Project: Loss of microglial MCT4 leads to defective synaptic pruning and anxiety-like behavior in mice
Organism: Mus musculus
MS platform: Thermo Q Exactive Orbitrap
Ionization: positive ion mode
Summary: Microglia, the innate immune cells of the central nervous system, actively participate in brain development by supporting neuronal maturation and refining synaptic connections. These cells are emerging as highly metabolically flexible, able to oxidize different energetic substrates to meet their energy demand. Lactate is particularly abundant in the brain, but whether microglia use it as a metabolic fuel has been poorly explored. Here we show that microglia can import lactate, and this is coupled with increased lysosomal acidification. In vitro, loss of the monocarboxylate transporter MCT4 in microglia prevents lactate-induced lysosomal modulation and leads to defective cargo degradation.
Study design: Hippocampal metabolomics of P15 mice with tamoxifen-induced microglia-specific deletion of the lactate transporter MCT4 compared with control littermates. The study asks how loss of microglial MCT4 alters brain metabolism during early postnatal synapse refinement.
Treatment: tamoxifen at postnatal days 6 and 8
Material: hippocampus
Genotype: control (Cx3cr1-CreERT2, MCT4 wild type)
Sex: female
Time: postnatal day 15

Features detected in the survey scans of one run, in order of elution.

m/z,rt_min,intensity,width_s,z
480.721,3.80,6.9e5,3,2
310.948,3.80,6.8e5,3,-
115.964,3.80,5.7e5,2,-
154.981,3.80,5.3e5,3,-
430.748,3.80,5.2e5,4,2
230.890,3.80,4.9e5,2,-
174.002,3.80,4.3e5,2,-
242.022,3.80,3.9e5,4,-
106.029,3.80,3.5e5,4,-
117.028,3.80,3.4e5,4,-
296.146,3.80,3.3e5,3,-
126.956,3.80,3.1e5,5,-
166.999,3.80,3.0e5,4,-
545.699,3.80,2.9e5,2,-
67.996,3.80,2.9e5,3,-
113.959,3.80,2.7e5,2,-
288.641,3.80,2.6e5,4,-
197.001,3.80,2.5e5,4,-
134.032,3.80,2.5e5,3,-
422.761,3.80,2.5e5,5,-
123.547,3.80,1.8e5,5,-
478.329,3.80,1.6e5,3,-
163.491,3.81,6.5e5,3,-
415.261,3.81,5.5e5,4,2
491.713,3.81,5.3e5,2,2
154.999,3.81,5.1e5,8,-
103.037,3.81,4.8e5,5,-
143.061,3.81,4.5e5,2,-
170.981,3.81,3.8e5,4,-
406.759,3.81,3.5e5,4,2
421.770,3.81,3.2e5,2,-
225.455,3.81,3.0e5,3,-
310.664,3.81,2.9e5,5,-
296.648,3.81,2.7e5,3,-
269.921,3.81,2.6e5,3,-
424.777,3.81,2.5e5,3,-
423.740,3.81,2.4e5,3,-
428.269,3.81,2.1e5,2,-
336.910,3.81,1.8e5,3,-
197.014,3.81,1.7e5,6,-
90.005,3.81,5.0e5,2,-
116.015,3.81,4.1e5,3,-
134.530,3.81,3.8e5,3,-
290.610,3.82,1.7e5,5,-
100.011,3.82,7.8e5,6,-
410.762,3.82,6.1e5,4,2
175.501,3.82,5.7e5,4,-
115.016,3.82,5.5e5,4,-
185.024,3.82,4.8e5,5,-
119.523,3.82,4.6e5,4,-
193.504,3.82,4.2e5,3,-
162.472,3.82,4.0e5,4,-
122.552,3.82,3.8e5,4,-
123.545,3.82,3.6e5,3,-
99.011,3.82,3.4e5,3,-
234.460,3.82,3.4e5,3,-
472.735,3.82,3.3e5,3,-
341.924,3.82,3.3e5,5,-
109.026,3.82,3.1e5,3,-
189.490,3.82,3.0e5,3,-
103.532,3.82,3.0e5,5,-
131.022,3.82,2.7e5,3,-
432.257,3.82,2.6e5,3,-
69.495,3.82,2.4e5,4,-
142.959,3.82,2.3e5,5,-
112.516,3.82,2.2e5,4,-
191.015,3.82,2.1e5,3,-
103.034,3.82,2.0e5,3,-
524.371,3.82,2.0e5,3,-
157.029,3.82,1.9e5,4,-
150.988,3.82,1.9e5,3,-
126.990,3.82,1.2e5,2,-
77.999,3.83,6.9e5,6,-
171.006,3.83,6.5e5,5,-
299.633,3.83,6.1e5,2,2
139.963,3.83,6.1e5,4,-
209.043,3.83,4.9e5,5,-
190.979,3.83,4.4e5,8,-
73.532,3.83,3.9e5,2,-
70.013,3.83,3.7e5,5,-
161.495,3.83,3.3e5,3,-
160.984,3.83,3.2e5,4,-
81.518,3.83,3.1e5,4,-
137.038,3.83,2.6e5,4,-
89.002,3.83,2.6e5,3,-
185.989,3.83,2.5e5,2,-
291.647,3.83,2.2e5,2,-
166.004,3.83,2.2e5,2,-
296.971,3.83,2.2e5,5,-
423.769,3.83,2.0e5,3,-
212.032,3.83,1.6e5,3,-
119.527,3.83,1.5e5,2,-
213.011,3.83,1.5e5,4,-
302.176,3.83,1.1e5,3,-
115.964,3.83,6.9e5,3,-
133.033,3.83,5.9e5,3,-
310.162,3.83,5.1e5,4,-
400.271,3.83,4.3e5,5,-
124.956,3.83,4.2e5,8,-
313.929,3.83,3.8e5,2,-
316.891,3.83,3.7e5,3,-
277.860,3.83,3.5e5,3,-
133.993,3.83,3.4e5,3,-
275.938,3.83,3.1e5,4,-
140.015,3.83,2.7e5,5,-
104.532,3.83,2.7e5,3,-
401.727,3.83,2.5e5,5,-
125.038,3.83,2.4e5,3,-
82.019,3.83,2.1e5,3,-
95.060,3.83,2.0e5,11,-
93.504,3.83,1.9e5,4,-
195.025,3.83,1.9e5,5,-
198.032,3.83,1.7e5,3,-
114.961,3.83,1.2e5,6,-
247.943,3.84,5.0e5,6,-
131.930,3.84,4.7e5,5,-
168.999,3.84,3.7e5,6,-
237.020,3.84,3.4e5,4,-
217.979,3.84,3.4e5,3,-
122.542,3.84,2.8e5,3,-
196.994,3.84,2.5e5,3,-
544.340,3.84,1.4e5,4,-
94.502,3.84,1.2e5,3,-
211.988,3.84,8.0e5,3,-
143.011,3.84,7.7e5,8,-
170.961,3.84,7.2e5,3,-
140.951,3.84,6.9e5,4,-
150.996,3.84,6.3e5,12,-
302.914,3.84,5.4e5,4,-
200.013,3.84,4.4e5,6,-
99.512,3.84,3.9e5,4,-
192.022,3.84,3.3e5,7,-
119.014,3.84,3.2e5,7,-
310.855,3.84,2.6e5,1,-
319.889,3.84,2.5e5,3,-
133.927,3.84,2.3e5,3,-
304.911,3.84,2.2e5,4,-
173.957,3.84,1.9e5,3,-
219.976,3.84,1.3e5,4,-
169.009,3.84,1.0e5,4,-
202.509,3.84,9.3e4,3,-
125.530,3.85,2.5e5,5,-
224.988,3.86,2.7e5,7,-
308.858,3.86,2.6e5,3,-
91.505,3.86,7.1e5,4,-
183.985,3.86,5.9e5,3,-
193.007,3.86,1.5e5,4,-
179.991,3.87,1.5e5,2,-
325.921,3.87,1.2e5,2,-
308.091,3.87,8.7e4,3,-
166.983,3.87,8.6e4,1,-
145.981,3.87,1.0e5,4,-
89.003,3.87,9.4e4,2,-
115.964,3.88,4.4e5,3,-
124.041,3.88,1.2e5,3,-
69.495,3.88,1.0e5,5,-
778.412,3.89,1.5e5,5,-
82.022,3.89,4.9e5,8,-
133.033,3.89,2.7e5,2,-
221.994,3.89,1.3e5,6,-
110.004,3.89,1.2e5,3,-
120.024,3.89,8.2e4,2,-
102.091,3.89,7.8e4,3,-
126.990,3.90,9.9e4,4,-
172.038,3.90,9.6e4,4,-
110.053,3.90,9.6e4,10,-
174.002,3.90,8.9e4,2,-
103.050,3.90,8.7e4,3,-
80.049,3.90,8.7e4,4,-
129.525,3.90,8.1e4,4,-
83.069,3.90,9.1e4,3,-
138.991,3.91,1.8e5,4,-
139.012,3.91,1.8e5,4,-
139.024,3.91,1.6e5,3,-
116.107,3.92,1.5e5,6,-
123.550,3.93,1.8e5,3,-
113.959,3.93,1.3e5,7,-
156.984,3.93,9.9e4,7,-
184.990,3.93,9.8e4,2,-
130.050,3.93,8.1e4,5,-
165.994,3.94,1.4e5,12,-
124.059,3.94,1.3e5,6,-
111.537,3.95,1.9e5,4,-
294.000,3.95,1.7e5,5,-
97.076,3.95,1.5e5,7,-
117.066,3.95,1.4e5,9,-
89.011,3.95,1.2e5,6,-
117.028,3.95,1.1e5,5,-
145.035,3.96,5.7e5,14,-
151.006,3.96,3.4e5,10,-
183.986,3.96,3.4e5,8,-
194.118,3.96,2.3e5,6,-
138.991,3.96,1.7e5,4,-
100.510,3.96,1.6e5,10,-
155.003,3.96,1.4e5,6,-
221.017,3.96,1.3e5,6,-
168.010,3.96,1.2e5,7,-
89.002,3.96,1.1e5,6,-
80.050,3.96,9.6e4,4,-
154.005,3.96,9.2e4,7,-
247.965,3.96,8.9e4,12,-
134.045,3.96,8.1e4,7,-
188.979,3.96,7.9e4,3,-
114.055,3.96,7.6e4,3,-
125.038,3.96,1.2e5,11,-
182.018,3.96,9.8e4,6,-
112.519,3.97,4.0e5,2,-
182.962,3.97,1.3e5,12,-
230.962,3.97,1.0e5,8,-
161.050,3.97,1.0e5,7,-
178.026,3.97,8.0e4,2,-
182.022,3.97,7.9e4,6,-
142.027,3.98,1.6e5,7,-
155.012,3.98,1.2e5,8,-
169.009,3.98,1.0e5,4,-
300.920,3.98,6.3e4,2,-
154.985,3.98,6.2e5,3,-
348.070,3.98,1.3e5,9,-
325.921,3.98,1.2e5,8,-
212.012,3.99,3.4e5,13,-
126.990,3.99,1.0e5,5,-
167.006,3.99,1.0e5,4,-
201.992,3.99,8.7e4,19,-
176.499,3.99,7.1e4,3,-
159.990,3.99,6.3e4,2,-
109.026,3.99,6.2e4,2,-
139.012,3.99,1.5e5,11,-
107.518,3.99,1.4e5,2,-
139.023,3.99,1.2e5,6,-
243.017,3.99,1.1e5,4,-
196.994,3.99,1.1e5,4,-
154.976,3.99,7.9e4,3,-
275.960,4.00,1.9e5,13,-
130.492,4.00,1.3e5,8,-
156.508,4.00,1.2e5,10,-
196.039,4.00,1.1e5,11,-
179.991,4.00,1.1e5,5,-
90.507,4.01,6.4e5,2,-
102.038,4.01,2.3e5,2,-
339.904,4.01,1.4e5,8,-
122.543,4.01,1.0e5,3,-
109.925,4.01,7.9e4,3,-
109.989,4.01,7.8e4,4,-
208.971,4.01,6.6e4,10,-
102.030,4.02,4.2e5,3,-
82.022,4.02,4.1e5,2,-
88.039,4.02,6.8e4,3,-
85.067,4.02,6.8e4,4,-
110.053,4.02,5.3e4,4,-
154.985,4.02,5.7e5,2,-
115.964,4.02,4.2e5,2,-
182.994,4.02,1.6e5,9,-
242.983,4.02,7.7e4,2,-
198.011,4.02,7.6e4,2,-
186.118,4.02,7.5e4,12,-
291.998,4.03,7.4e4,3,-
98.509,4.04,1.1e5,7,-
82.519,4.04,5.6e4,3,-
73.065,4.04,4.0e4,3,-
184.990,4.05,7.7e4,10,-
136.062,4.05,7.6e4,7,-
166.983,4.05,5.2e4,4,-
111.541,4.05,5.4e5,9,-
82.022,4.06,3.9e5,3,-
91.505,4.06,2.1e5,3,-
69.994,4.06,7.0e4,5,-
77.043,4.06,5.8e4,3,-
112.520,4.07,2.6e5,5,-
147.984,4.07,7.8e4,12,-
113.959,4.07,1.2e5,4,-
184.485,4.07,5.9e4,4,-
99.514,4.08,6.6e4,10,-
115.964,4.08,3.8e5,4,-
72.937,4.08,2.3e5,1,-
110.028,4.08,1.3e5,7,-
139.014,4.08,9.2e4,3,-
173.960,4.08,5.9e4,2,-
156.997,4.08,5.2e4,5,-
232.961,4.09,9.5e4,11,-
127.023,4.09,8.4e4,10,-
156.508,4.09,8.2e4,3,-
242.983,4.09,6.9e4,11,-
113.060,4.09,5.3e4,1,-
89.011,4.09,8.3e4,4,-
154.005,4.09,5.4e4,5,-
82.022,4.10,3.7e5,2,-
190.993,4.10,2.5e5,11,-
168.484,4.10,1.6e5,8,-
110.008,4.10,1.0e5,3,-
122.552,4.10,9.0e4,3,-
114.517,4.10,8.1e4,4,-
155.013,4.10,7.7e4,8,-
131.022,4.10,7.0e4,8,-
231.971,4.10,5.9e4,13,-
115.017,4.10,5.4e4,7,-
154.971,4.10,4.8e4,3,-
110.016,4.11,7.6e5,4,-
90.008,4.11,7.0e5,7,-
138.495,4.11,5.2e5,19,-
214.004,4.11,3.1e5,13,-
147.971,4.11,1.9e5,9,-
138.991,4.11,1.5e5,10,-
288.919,4.11,1.5e5,12,-
113.517,4.11,1.4e5,4,-
172.996,4.11,1.2e5,3,-
243.017,4.11,1.0e5,4,-
111.537,4.11,9.7e4,9,-
200.985,4.11,9.3e4,3,-
173.078,4.11,8.2e4,3,-
169.009,4.11,8.1e4,4,-
156.976,4.11,7.3e4,5,-
129.954,4.11,7.1e4,10,-
236.957,4.11,7.1e4,18,-
303.058,4.11,7.1e4,22,-
158.992,4.11,4.3e4,6,-
174.957,4.11,4.3e4,5,-
109.101,4.11,4.3e4,2,-
140.011,4.11,4.2e5,19,-
277.965,4.11,3.1e5,13,-
96.961,4.11,3.1e5,5,-
299.913,4.11,1.6e5,9,-
119.037,4.11,1.5e5,8,-
217.999,4.11,1.5e5,10,-
129.952,4.11,7.8e4,11,-
303.884,4.11,7.5e4,5,-
187.004,4.11,6.0e4,6,-
115.964,4.12,3.7e5,2,-
167.982,4.12,2.3e5,7,-
145.986,4.12,1.4e5,17,-
260.011,4.12,1.3e5,13,-
126.537,4.12,7.4e4,17,-
112.956,4.12,6.4e4,13,-
536.165,4.12,6.3e4,5,-
279.954,4.12,5.8e4,11,-
168.994,4.12,5.4e4,5,-
193.504,4.12,5.0e4,4,-
101.060,4.12,4.9e4,6,-
162.998,4.12,2.6e5,20,-
127.967,4.12,2.1e5,17,-
91.505,4.12,1.7e5,5,-
126.956,4.12,1.6e5,15,-
211.004,4.12,6.8e4,10,-
124.040,4.12,6.6e4,24,-
170.978,4.12,5.5e4,7,-
117.982,4.13,4.3e4,4,-
210.933,4.13,8.0e4,21,-
110.009,4.13,8.0e4,3,-
173.956,4.13,6.6e4,7,-
115.964,4.14,3.6e5,2,-
82.022,4.15,3.7e5,3,-
96.961,4.15,2.9e5,4,-
189.980,4.15,1.3e5,14,-
103.955,4.15,9.5e4,15,-
225.987,4.15,9.2e4,8,-
209.970,4.15,9.1e4,22,-
89.002,4.15,5.8e4,5,-
99.081,4.15,5.3e4,2,-
70.013,4.15,4.6e5,9,-
197.993,4.15,3.0e5,11,-
169.998,4.15,1.6e5,15,-
204.967,4.15,1.4e5,26,-
191.978,4.15,6.2e4,9,-
110.526,4.15,5.1e4,4,-
123.551,4.15,3.7e4,2,-
192.056,4.16,5.8e4,13,-
127.972,4.16,5.1e4,38,-
175.501,4.16,5.0e4,2,-
235.031,4.16,4.1e4,3,-
91.505,4.17,1.7e5,10,-
182.994,4.17,1.2e5,5,-
316.914,4.17,6.1e4,14,-
167.020,4.17,5.8e4,2,-
129.959,4.17,4.7e4,7,-
164.136,4.17,4.6e4,5,-
81.070,4.17,4.5e4,2,-
153.128,4.17,4.4e4,5,-
110.017,4.18,5.5e5,6,-
70.013,4.18,4.8e5,1,-
115.964,4.18,3.9e5,1,-
154.984,4.18,3.5e5,7,-
304.892,4.18,2.8e5,16,-
72.937,4.18,2.3e5,6,-
249.970,4.18,1.3e5,11,-
183.986,4.18,1.2e5,3,-
159.965,4.18,1.0e5,12,-
260.924,4.18,9.6e4,9,-
109.989,4.18,7.4e4,6,-
82.519,4.18,6.1e4,4,-
82.022,4.18,3.4e5,2,-
124.041,4.18,5.9e4,5,-
143.959,4.18,5.1e4,10,-
318.908,4.18,4.4e4,3,-
83.063,4.19,2.6e5,4,-
133.975,4.19,5.6e4,5,-
115.964,4.19,3.5e5,1,-
139.048,4.19,4.0e4,3,-
129.536,4.19,3.9e4,3,-
107.529,4.20,4.0e4,2,-
222.504,4.20,4.0e4,4,-
94.547,4.20,9.8e4,6,-
